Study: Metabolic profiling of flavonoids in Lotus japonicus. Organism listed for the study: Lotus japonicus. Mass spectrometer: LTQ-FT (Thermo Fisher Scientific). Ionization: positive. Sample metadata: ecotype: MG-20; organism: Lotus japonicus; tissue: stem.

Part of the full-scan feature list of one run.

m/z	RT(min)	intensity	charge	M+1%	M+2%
997.4847	35.46	2.9e4	-	-	-
997.9144	35.48	1.7e4	-	-	-
266.2324	35.49	3.9e4	-	-	-
1163.8981	35.49	2.5e4	-	-	-
1395.8755	35.49	1.5e4	-	-	-
997.3416	35.51	3.3e4	-	-	-
829.3496	35.51	1.6e4	-	-	-
1164.0654	35.52	2.4e4	-	-	-
1163.3975	35.52	3.1e4	-	-	-
599.1968	35.52	2.6e4	1	51	-
249.2058	35.57	3.5e4	-	-	-
543.1835	35.59	1.9e4	-	-	-
1223.3419	35.59	1.6e4	1	47	-
1289.4399	35.59	1.4e4	-	-	-
538.2281	35.60	8.2e4	1	22	-
503.1911	35.60	8.1e4	1	29	-
1123.6388	35.60	7.6e4	-	-	-
340.5835	35.60	6.3e4	2	32	-
266.2324	35.60	4.0e4	-	-	-
340.5804	35.60	3.1e4	2	65	-
271.1878	35.60	2.4e4	-	-	-
610.2091	35.61	6.7e4	-	-	-
1163.7310	35.61	6.3e4	-	-	-
1125.6446	35.62	1.8e4	-	-	-
1383.3059	35.62	1.7e4	1	64	-
743.0793	35.62	1.4e4	-	-	-
998.0574	35.65	1.6e4	-	-	-
376.0380	35.66	6.2e4	-	-	-
378.0350	35.66	5.9e4	-	-	-
681.2126	35.68	1.5e4	-	-	-
374.1447	35.70	5.7e4	-	-	-
526.2180	35.70	4.4e4	-	-	-
249.2059	35.71	4.2e4	-	-	-
271.1878	35.71	2.3e4	-	-	-
683.2919	35.71	2.0e4	1	43	-
1163.2315	35.72	1.9e4	-	-	-
266.2324	35.73	4.0e4	-	-	-
640.2235	35.73	1.8e4	1	38	-
585.2289	35.73	1.6e4	-	-	-
457.2054	35.76	3.1e4	-	-	-
670.2337	35.76	1.7e4	-	-	-
997.6276	35.77	2.5e4	-	-	-
266.2324	35.79	3.9e4	-	-	-
684.2497	35.79	1.7e4	-	-	-
246.1217	35.79	1.6e4	2	21	-
458.2100	35.82	2.0e4	-	-	-
304.6404	35.82	1.4e4	-	-	-
1141.6573	35.83	1.9e4	-	-	-
498.2025	35.84	1.5e4	-	-	-
376.0379	35.85	6.1e4	-	-	-
971.4091	35.85	3.3e4	1	56	-
966.4534	35.85	2.6e4	1	50	-
246.1219	35.85	2.3e4	2	26	-
764.2760	35.85	1.7e4	-	-	-
611.1934	35.86	2.6e4	-	-	-
497.1991	35.87	7.4e4	-	-	-
760.3023	35.87	1.7e4	-	-	-
1164.0660	35.87	1.3e4	-	-	-
475.2173	35.88	4.0e4	-	-	-
568.2387	35.88	4.0e4	-	-	-
550.8483	35.88	2.0e4	1	48	-
533.2017	35.88	1.8e4	1	32	-
578.1571	35.88	1.4e4	-	-	-
573.1940	35.90	1.3e4	-	-	-
619.1792	35.92	2.4e4	-	-	-
551.8574	35.92	2.4e4	-	-	-
828.2635	35.93	3.8e4	1	23	-
266.2324	35.93	3.4e4	-	-	-
849.2420	35.93	2.0e4	-	-	-
810.3911	35.94	6.4e4	-	-	-
615.2395	35.96	1.4e4	-	-	-
1163.4007	35.97	2.4e4	-	-	-
322.1129	35.99	5.8e4	-	-	-
1127.6885	35.99	1.4e4	-	-	-
343.0894	36.02	3.5e4	-	-	-
321.1079	36.02	6.2e4	-	-	-
271.1878	36.02	1.9e4	-	-	-
997.1973	36.02	1.5e4	-	-	-
478.9840	36.03	1.3e4	-	-	-
711.1762	36.04	4.5e4	1	38	-
550.8470	36.04	1.9e4	-	-	-
857.2705	36.04	1.7e4	1	46	-
562.8422	36.07	1.6e4	-	-	-
559.8635	36.07	1.4e4	2	41	-
322.1115	36.10	4.8e4	-	-	-
997.3425	36.10	2.1e4	-	-	-
378.0349	36.10	5.8e4	-	-	-
271.1877	36.10	2.0e4	-	-	-
1119.6848	36.10	1.5e4	-	-	-
540.6123	36.11	2.0e4	-	-	-
266.2324	36.12	4.1e4	-	-	-
1127.3343	36.12	1.7e4	-	-	-
304.6404	36.12	1.4e4	-	-	-
550.8481	36.13	2.0e4	-	-	-
786.3046	36.14	1.9e4	-	-	-
765.2224	36.14	1.7e4	-	-	-
760.2655	36.15	5.4e4	-	-	-
796.2906	36.15	1.4e4	-	-	-
377.0393	36.17	6.6e4	-	-	-
343.0896	36.17	2.0e4	-	-	-
271.1877	36.18	2.1e4	-	-	-
761.2685	36.18	2.0e4	-	-	-
672.2497	36.18	1.5e4	-	-	-
380.0320	36.20	2.3e4	-	-	-
584.1950	36.20	1.6e4	-	-	-
249.2059	36.23	4.0e4	1	20	-
266.2324	36.23	3.5e4	-	-	-
378.0349	36.24	6.0e4	-	-	-
624.1921	36.24	3.4e4	-	-	-
758.2861	36.24	1.9e4	1	51	-
1102.6583	36.24	1.6e4	-	-	-
562.3337	36.26	1.8e4	-	-	-
252.0866	36.26	1.5e4	-	-	-
321.1064	36.27	3.9e4	-	-	-
377.0406	36.27	3.6e4	-	-	-
570.3263	36.28	2.5e4	-	-	-
376.0380	36.29	7.2e4	-	-	-
681.2766	36.30	1.4e4	-	-	-
550.8486	36.32	1.9e4	-	-	-
378.0350	36.34	6.9e4	-	-	-
304.6406	36.34	1.6e4	-	-	-
497.1992	36.35	8.2e4	1	27	-
475.2173	36.35	4.4e4	-	-	-
971.4093	36.35	4.1e4	-	-	-
246.1220	36.35	2.4e4	-	-	-
457.2067	36.37	2.1e4	-	-	-
1020.2697	36.37	1.6e4	1	41	-
966.4535	36.38	4.2e4	1	43	-
814.9662	36.39	2.8e4	-	-	-
721.2337	36.40	5.6e4	1	37	-
757.2741	36.40	3.7e4	-	-	-
1019.2659	36.40	3.5e4	-	-	-
314.1231	36.43	1.5e4	-	-	-
1126.6514	36.44	2.4e4	-	-	-
271.1878	36.45	1.9e4	-	-	-
681.1659	36.46	3.2e4	1	37	-
761.2260	36.46	1.7e4	-	-	-
235.1803	36.48	1.5e4	-	-	-
562.3335	36.49	1.8e4	-	-	-
804.2915	36.49	1.7e4	-	-	-
271.1878	36.51	2.2e4	-	-	-
811.3940	36.55	3.8e4	-	-	-
540.6126	36.55	2.8e4	-	-	-
1128.3734	36.57	1.6e4	-	-	-
249.2059	36.59	4.2e4	-	-	-
897.2417	36.59	1.9e4	-	-	-
297.0968	36.59	1.3e4	-	-	-
602.1562	36.60	3.1e4	-	-	-
580.1621	36.62	7.9e4	-	-	-
266.2325	36.62	3.9e4	-	-	-
1102.6582	36.62	1.4e4	-	-	-
290.0859	36.63	6.5e4	-	-	-
1223.2453	36.63	2.2e4	-	-	-
1212.2568	36.63	1.8e4	-	-	-
374.5646	36.63	1.5e4	-	-	-
617.1292	36.64	4.1e4	-	-	-
818.9821	36.65	3.8e4	-	-	-
1466.8943	36.66	2.4e4	-	-	-
820.9791	36.66	1.4e4	-	-	-
378.0351	36.68	6.7e4	-	-	-
1176.3078	36.68	5.7e4	1	82	86
871.2867	36.68	3.8e4	-	-	-
1179.2712	36.68	3.2e4	-	-	-
480.9838	36.68	1.7e4	-	-	-
590.1610	36.68	1.5e4	-	-	-
814.9877	36.70	6.8e4	-	-	-
1465.3905	36.70	3.0e4	1	123	-
362.6150	36.70	1.9e4	2	35	-
1157.2901	36.70	1.6e4	-	-	-
1073.1903	36.70	1.4e4	-	-	-
872.2904	36.71	1.6e4	-	-	-
478.9863	36.71	1.4e4	-	-	-
817.9887	36.73	2.8e4	-	-	-
812.9910	36.73	2.8e4	-	-	-
589.6593	36.73	2.5e4	-	-	-
235.1804	36.73	1.7e4	-	-	-
579.1979	36.73	1.6e4	-	-	-
1303.3939	36.73	1.4e4	1	70	-
1465.8911	36.74	3.9e4	-	-	-
266.2324	36.74	3.5e4	-	-	-
1177.8131	36.74	2.3e4	-	-	-
815.9914	36.74	2.3e4	-	-	-
289.5912	36.74	1.4e4	-	-	-
579.1352	36.74	1.3e4	-	-	-
1195.2905	36.76	1.7e4	1	55	-
1176.7683	36.77	3.5e4	-	-	-
816.9847	36.77	6.7e4	-	-	-
1176.8096	36.79	8.4e4	-	-	-
887.2259	36.79	7.5e4	2	90	-
1219.2476	36.79	4.7e4	1	68	62
674.1302	36.79	1.8e4	1	30	45
715.1430	36.79	1.6e4	-	-	-
672.1331	36.79	1.4e4	-	-	-
1224.2501	36.80	1.4e4	-	-	-
618.6577	36.80	2.4e4	-	-	-
814.9662	36.81	2.2e4	-	-	-
889.1778	36.81	1.9e4	-	-	-
723.1375	36.82	3.1e4	-	-	-
271.1879	36.82	3.0e4	-	-	-
1211.2530	36.82	2.8e4	-	-	-
725.1346	36.82	1.7e4	-	-	-
1178.3175	36.83	5.7e4	-	-	-
619.1594	36.84	1.6e4	-	-	-
788.2877	36.84	1.5e4	-	-	-
380.0305	36.84	6.1e4	-	-	-
810.3974	36.84	4.7e4	-	-	-
791.2366	36.85	4.5e4	-	-	-
249.2059	36.85	3.4e4	1	24	-
378.0350	36.88	5.8e4	-	-	-
266.2324	36.88	4.0e4	-	-	-
271.1879	36.88	2.6e4	-	-	-
393.1413	36.88	1.6e4	2	38	-
792.2398	36.90	1.7e4	-	-	-
580.1622	36.93	2.1e4	-	-	-
249.2058	36.96	4.1e4	-	-	-
721.2337	36.98	7.7e4	1	36	-
271.1877	36.98	2.6e4	-	-	-
642.2754	36.98	2.0e4	-	-	-
607.2386	36.98	1.4e4	-	-	-
761.2260	36.99	2.9e4	1	43	-
800.2603	36.99	1.7e4	-	-	-
647.2306	36.99	1.7e4	-	-	-
610.2745	37.00	7.8e4	-	-	-
676.1300	37.00	1.4e4	-	-	-
609.1811	37.02	4.1e4	-	-	-
266.2324	37.02	3.6e4	-	-	-
562.3337	37.04	1.9e4	-	-	-
379.0375	37.05	2.5e4	-	-	-
249.2059	37.05	3.5e4	-	-	-
610.1846	37.07	1.5e4	-	-	-
378.0349	37.10	7.1e4	1	41	-
811.9190	37.13	2.2e4	-	-	-
1127.6898	37.13	1.4e4	-	-	-
380.0337	37.14	6.3e4	-	-	-
791.2573	37.15	1.9e4	-	-	-
786.3021	37.16	5.3e4	1	31	-
751.2652	37.16	2.6e4	1	35	-
1128.3729	37.20	5.9e4	1	56	22
249.2058	37.20	3.6e4	1	24	-
643.3700	37.20	1.5e4	3	77	-
860.2814	37.23	4.1e4	1	42	-
562.8430	37.23	1.7e4	-	-	-
559.3613	37.23	1.5e4	2	66	-
578.1503	37.24	2.0e4	-	-	-
235.1803	37.24	1.4e4	-	-	-
1126.6433	37.25	4.0e4	-	-	-
1141.6549	37.25	1.9e4	-	-	-
249.2059	37.26	3.9e4	-	-	-
266.2323	37.26	3.4e4	1	21	-
271.1878	37.32	2.5e4	-	-	-
810.3927	37.34	1.6e4	-	-	-
235.1803	37.34	1.4e4	-	-	-
611.2905	37.35	3.0e4	-	-	-
777.1901	37.37	2.5e4	-	-	-
801.1576	37.38	4.7e4	-	-	-
1180.0349	37.38	1.6e4	-	-	-
559.1822	37.39	7.1e4	1	23	-
1347.5189	37.40	4.6e4	1	73	34
793.1636	37.40	3.7e4	-	-	-
803.1541	37.40	2.7e4	1	44	-
380.6129	37.40	2.5e4	-	-	-
240.4133	37.40	2.3e4	3	34	-
240.4114	37.40	1.8e4	3	45	-
518.2132	37.40	1.5e4	-	-	-
778.2069	37.41	2.8e4	-	-	-
480.9850	37.41	1.8e4	-	-	-
551.8479	37.41	1.5e4	-	-	-
378.0351	37.41	6.5e4	-	-	-
378.1320	37.41	6.3e4	-	-	-
1499.4634	37.41	4.9e4	-	-	-
266.2324	37.41	4.1e4	-	-	-
360.6139	37.41	4.0e4	2	72	-
758.2176	37.41	3.4e4	2	85	-
252.0927	37.41	2.9e4	3	26	-
759.2796	37.41	2.8e4	-	-	-
252.0911	37.41	2.4e4	3	33	-
1116.3302	37.41	2.3e4	-	-	-
354.1756	37.41	2.1e4	-	-	-
747.2562	37.41	1.4e4	2	76	-
380.0276	37.42	6.0e4	-	-	-
814.9613	37.42	1.7e4	-	-	-
540.6128	37.42	1.6e4	-	-	-
252.0893	37.43	2.4e4	3	32	-
361.1157	37.43	1.4e4	2	43	-
1109.6661	37.44	1.6e4	-	-	-
777.2016	37.45	5.0e4	-	-	-
378.6338	37.45	2.4e4	-	-	-
794.1666	37.45	1.5e4	-	-	-
1497.5168	37.46	1.8e4	-	-	-
805.1529	37.46	1.7e4	-	-	-
380.0323	37.47	4.9e4	-	-	-
1179.5370	37.47	3.3e4	1	42	-
570.3264	37.47	1.8e4	-	-	-
376.0380	37.48	6.8e4	-	-	-
380.6136	37.48	2.6e4	-	-	-
802.1614	37.48	1.8e4	-	-	-
354.1757	37.49	5.2e4	-	-	-
266.2324	37.49	3.7e4	-	-	-
1101.6550	37.49	2.3e4	-	-	-
550.8487	37.49	2.0e4	-	-	-
355.1790	37.52	2.9e4	-	-	-
667.2973	37.52	8.8e4	1	34	-
380.6139	37.52	1.8e4	-	-	-
551.8542	37.53	1.9e4	-	-	-
354.1756	37.54	5.8e4	-	-	-
689.2792	37.54	2.6e4	-	-	-
381.1122	37.56	2.4e4	-	-	-
266.2325	37.59	3.6e4	-	-	-
691.2234	37.59	1.4e4	-	-	-
818.9146	37.60	1.8e4	-	-	-
359.1318	37.63	4.2e4	-	-	-
249.2059	37.63	4.0e4	-	-	-
266.2322	37.63	3.3e4	-	-	-
1102.6584	37.63	1.5e4	-	-	-
610.2669	37.64	7.6e4	-	-	-
271.1878	37.65	2.3e4	-	-	-
670.2342	37.65	1.6e4	-	-	-
726.2601	37.65	1.6e4	-	-	-
266.2324	37.68	3.5e4	-	-	-
758.2863	37.68	1.5e4	-	-	-
950.3488	37.68	1.3e4	-	-	-
433.1128	37.70	2.4e4	-	-	-
879.2310	37.71	1.4e4	-	-	-
420.6386	37.73	8.6e4	2	40	-
420.6339	37.73	3.9e4	2	41	-
280.4284	37.73	2.0e4	3	30	-
431.6294	37.73	1.8e4	2	43	-
280.4263	37.73	1.8e4	3	33	-
280.4243	37.73	1.6e4	3	38	-
864.2379	37.74	6.0e4	-	-	-
610.2738	37.74	4.1e4	-	-	-
860.2500	37.74	1.5e4	-	-	-
379.0384	37.74	1.3e4	-	-	-
1126.6455	37.77	2.8e4	-	-	-
599.1394	37.77	2.2e4	-	-	-
378.0350	37.77	6.3e4	-	-	-
1101.6552	37.77	2.2e4	-	-	-
594.1815	37.77	2.0e4	-	-	-
681.1657	37.77	1.5e4	-	-	-
266.2323	37.79	3.9e4	-	-	-
249.2059	37.85	3.6e4	-	-	-
271.1878	37.85	2.4e4	-	-	-
562.8421	37.85	1.4e4	-	-	-
810.3898	37.88	6.5e4	-	-	-
1027.2712	37.95	1.5e4	-	-	-
380.0323	37.96	6.8e4	-	-	-
667.2972	37.96	8.2e4	1	32	-
1123.6388	37.98	7.9e4	-	-	-
305.1502	37.99	1.5e4	-	-	-
570.3278	38.02	2.5e4	-	-	-
378.0349	38.06	5.4e4	-	-	-
758.2652	38.06	2.7e4	-	-	-
655.2424	38.07	5.5e4	-	-	-
1121.5367	38.10	2.6e4	-	-	-
271.1877	38.10	2.1e4	-	-	-
620.2053	38.12	2.8e4	1	30	-
659.1944	38.13	5.1e4	1	38	-
266.2324	38.13	4.1e4	-	-	-
1122.5397	38.13	1.6e4	1	53	-
327.1201	38.13	1.4e4	-	-	-
271.1878	38.15	2.5e4	-	-	-
378.0350	38.18	5.9e4	-	-	-
816.9228	38.19	1.8e4	-	-	-
249.2059	38.20	4.1e4	-	-	-
562.8427	38.21	1.7e4	-	-	-
271.1877	38.24	2.5e4	-	-	-
695.2919	38.24	2.4e4	1	44	-
624.1920	38.28	3.8e4	-	-	-
550.8481	38.28	1.9e4	1	42	-
756.2704	38.29	2.3e4	1	35	-
380.0318	38.29	2.1e4	-	-	-
562.8426	38.31	1.7e4	-	-	-
1140.6146	38.32	1.4e4	-	-	-
271.1877	38.32	2.2e4	-	-	-
249.2059	38.34	3.8e4	-	-	-
578.1506	38.36	1.9e4	-	-	-
1102.6585	38.37	1.6e4	-	-	-
235.1803	38.37	1.3e4	-	-	-
249.2058	38.40	3.8e4	-	-	-
634.2896	38.41	1.6e4	-	-	-
378.0350	38.43	6.6e4	-	-	-
235.1803	38.43	1.5e4	-	-	-
570.3217	38.44	2.7e4	-	-	-
484.2385	38.45	1.8e4	-	-	-
1109.6599	38.46	1.4e4	-	-	-
266.2324	38.49	3.9e4	-	-	-
490.2280	38.49	1.9e4	-	-	-
1135.5518	38.51	2.9e4	1	60	-
609.2685	38.51	1.7e4	-	-	-
1215.3765	38.51	1.4e4	-	-	-
249.2058	38.53	4.1e4	-	-	-
562.3336	38.53	2.0e4	-	-	-
235.1803	38.53	1.6e4	-	-	-
550.8484	38.54	1.9e4	-	-	-
1214.3742	38.56	2.0e4	-	-	-
376.0379	38.57	6.5e4	-	-	-
695.2919	38.57	2.2e4	1	42	-
1151.5472	38.57	1.6e4	1	51	-
1126.6456	38.58	5.6e4	-	-	-
683.2913	38.58	2.0e4	-	-	-
